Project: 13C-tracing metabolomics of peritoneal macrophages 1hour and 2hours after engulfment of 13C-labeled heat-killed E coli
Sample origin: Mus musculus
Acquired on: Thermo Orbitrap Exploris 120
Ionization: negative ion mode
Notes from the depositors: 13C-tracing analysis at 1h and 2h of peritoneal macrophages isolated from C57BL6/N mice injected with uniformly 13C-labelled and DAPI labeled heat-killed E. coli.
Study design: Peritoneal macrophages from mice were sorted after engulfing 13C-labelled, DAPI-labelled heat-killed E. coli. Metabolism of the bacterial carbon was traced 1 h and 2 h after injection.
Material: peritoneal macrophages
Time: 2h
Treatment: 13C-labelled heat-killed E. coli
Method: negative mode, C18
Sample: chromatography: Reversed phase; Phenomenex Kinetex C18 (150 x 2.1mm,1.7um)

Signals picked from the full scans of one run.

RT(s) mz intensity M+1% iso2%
38 128.960 2.5e5 - -
38 292.966 2.5e5 - -
38 413.003 2.1e5 - -
38 119.073 2.0e5 - -
38 131.083 1.9e5 - -
38 199.070 1.8e5 - -
38 396.972 1.4e5 - -
38 278.950 1.2e5 - -
38 346.937 1.0e5 - -
38 186.939 1.0e5 - -
38 332.958 8.7e4 - -
38 596.934 8.6e4 - -
38 260.137 8.4e4 - -
38 200.955 8.0e4 - -
38 472.946 7.8e4 - -
38 500.915 7.5e4 - -
38 644.940 7.2e4 - -
38 350.924 7.1e4 - -
38 266.088 2.6e5 - -
38 220.083 2.6e5 - -
38 256.059 2.3e5 - -
38 258.056 1.0e5 - -
38 284.991 8.4e4 - -
38 364.940 7.3e4 - -
38 346.056 4.6e5 - -
38 532.947 1.2e5 - -
38 630.924 8.7e4 - -
38 404.917 7.9e4 - -
38 414.925 7.0e4 - -
39 222.098 7.8e4 - -
39 174.030 1.7e5 - -
39 121.088 5.3e5 - -
39 99.009 4.1e5 - -
39 267.099 3.9e5 - -
39 259.130 3.8e5 - -
39 189.076 3.5e5 - -
39 203.092 2.9e5 - -
39 241.081 2.7e5 - -
39 129.019 2.4e5 - -
39 253.131 2.3e5 - -
39 226.996 2.1e5 - -
39 285.107 2.1e5 - -
39 245.114 2.0e5 - -
39 244.167 2.0e5 - -
39 266.062 1.8e5 - -
39 205.065 1.8e5 - -
39 111.009 1.6e5 - -
39 279.099 1.6e5 - -
39 252.047 1.6e5 - -
39 142.999 1.5e5 - -
39 348.065 1.4e5 - -
39 218.103 1.4e5 - -
39 185.062 1.2e5 - -
39 320.034 1.1e5 - -
39 416.053 9.1e4 - -
39 208.985 7.7e4 - -
40 187.109 6.5e5 - -
40 248.054 5.6e5 - -
40 173.009 5.4e5 - -
40 244.130 4.0e5 - -
40 187.098 3.2e5 - -
40 201.124 3.0e5 - -
40 257.064 2.3e5 - -
40 137.036 2.2e5 - -
40 219.015 2.1e5 - -
40 255.096 2.0e5 - -
40 258.182 1.7e5 - -
40 334.050 1.5e5 - -
40 239.077 1.4e5 - -
40 269.112 1.0e5 - -
40 299.122 1.0e5 - -
40 366.022 1.0e5 - -
40 205.035 9.5e4 - -
40 232.094 7.9e4 - -
40 143.071 7.0e4 - -
40 134.047 4.7e5 - -
40 136.107 2.1e5 - -
40 204.095 1.2e5 - -
40 430.068 9.1e4 - -
40 121.030 8.8e4 - -
40 668.922 6.6e4 - -
40 212.090 5.8e5 9 -
40 248.997 2.2e5 - -
40 280.078 1.5e5 - -
40 93.021 1.4e5 - -
40 450.944 1.3e5 - -
40 362.081 1.2e5 - -
40 466.975 1.1e5 - -
40 312.095 8.8e4 - -
40 294.094 8.8e4 - -
41 130.944 3.9e5 - -
41 316.984 3.8e5 - -
41 464.959 1.4e5 - -
41 518.931 1.4e5 - -
41 548.921 1.0e5 - -
41 600.934 8.9e4 - -
41 398.987 1.9e5 - -
41 322.914 1.3e5 - -
41 586.918 1.0e5 - -
41 400.946 8.9e4 - -
41 466.939 7.7e4 - -
41 261.979 7.2e4 - -
41 100.934 3.7e5 - -
41 466.917 7.5e4 - -
41 181.072 4.0e5 - -
41 166.994 3.4e5 - -
41 384.972 2.2e5 - -
41 234.981 2.1e5 - -
41 382.956 1.8e5 - -
41 370.956 1.4e5 - -
41 452.960 1.1e5 - -
41 246.981 7.7e4 - -
41 480.933 7.6e4 - -
41 346.974 7.6e4 - -
41 438.944 6.9e4 - -
41 299.006 6.5e4 - -
42 99.006 5.2e5 - -
42 181.009 2.5e5 - -
42 504.915 1.1e5 - -
42 318.943 8.5e4 - -
42 572.903 6.5e4 - -
42 142.999 8.8e4 - -
42 302.969 3.0e5 - -
42 288.953 1.8e5 - -
42 220.966 1.4e5 - -
43 368.940 2.0e5 - -
43 354.925 1.4e5 - -
43 436.928 1.3e5 - -
43 314.969 1.1e5 - -
43 300.953 1.8e5 - -
43 422.912 7.1e4 - -
43 218.950 2.7e5 - -
43 232.966 2.1e5 - -
43 286.937 1.4e5 - -
43 84.991 5.5e5 - -
43 152.978 2.2e5 - -
43 234.924 7.8e4 - -
44 160.936 3.4e5 - -
44 103.040 3.1e5 - -
44 190.955 1.1e5 - -
44 94.981 9.8e4 - -
44 159.939 9.0e4 - -
44 258.942 8.1e4 - -
44 226.996 1.2e5 - -
44 204.971 6.9e4 - -
44 132.923 6.8e4 - -
44 120.032 2.7e5 - -
44 172.994 8.5e4 - -
45 143.916 1.5e5 - -
45 180.067 5.4e5 - -
46 217.003 2.3e5 - -
46 201.026 9.6e4 - -
46 187.010 1.4e5 - -
46 172.994 8.4e4 - -
46 134.895 3.6e5 - -
46 195.906 7.6e4 - -
47 194.906 4.9e5 - -
47 162.893 2.1e5 - -
47 202.987 3.3e5 - -
47 158.893 8.3e4 - -
48 136.892 1.1e5 - -
48 162.893 2.2e5 - -
48 188.972 2.3e5 - -
48 120.032 2.8e5 - -
49 143.916 1.6e5 - -
49 84.991 1.4e5 - -
49 162.893 2.2e5 - -
50 180.067 1.7e5 - -
50 159.894 1.4e5 - -
50 75.009 1.3e5 - -
50 68.014 1.3e5 - -
51 160.893 1.5e5 - -
51 89.024 1.1e5 - -
51 84.991 1.1e5 - -
51 134.895 2.9e5 - -
52 187.010 1.0e5 - -
53 134.895 2.5e5 - -
53 68.014 1.4e5 - -
54 78.919 3.5e5 - -
54 120.032 2.7e5 - -
54 160.893 1.4e5 - -
54 187.010 1.0e5 - -
56 127.001 4.1e5 - -
56 160.893 1.4e5 - -
56 159.894 1.4e5 - -
57 161.894 7.9e4 - -
58 120.032 2.6e5 - -
58 89.024 1.1e5 - -
58 162.894 2.1e5 - -
59 187.010 1.2e5 - -
59 89.024 1.0e5 - -
59 172.994 7.8e4 - -
59 127.001 3.9e5 - -
59 162.893 2.0e5 - -
60 83.025 2.9e5 - -
60 143.916 2.1e5 - -
60 251.104 1.1e5 13 -
61 127.001 3.9e5 - -
61 143.916 2.6e5 - -
61 159.894 1.4e5 - -
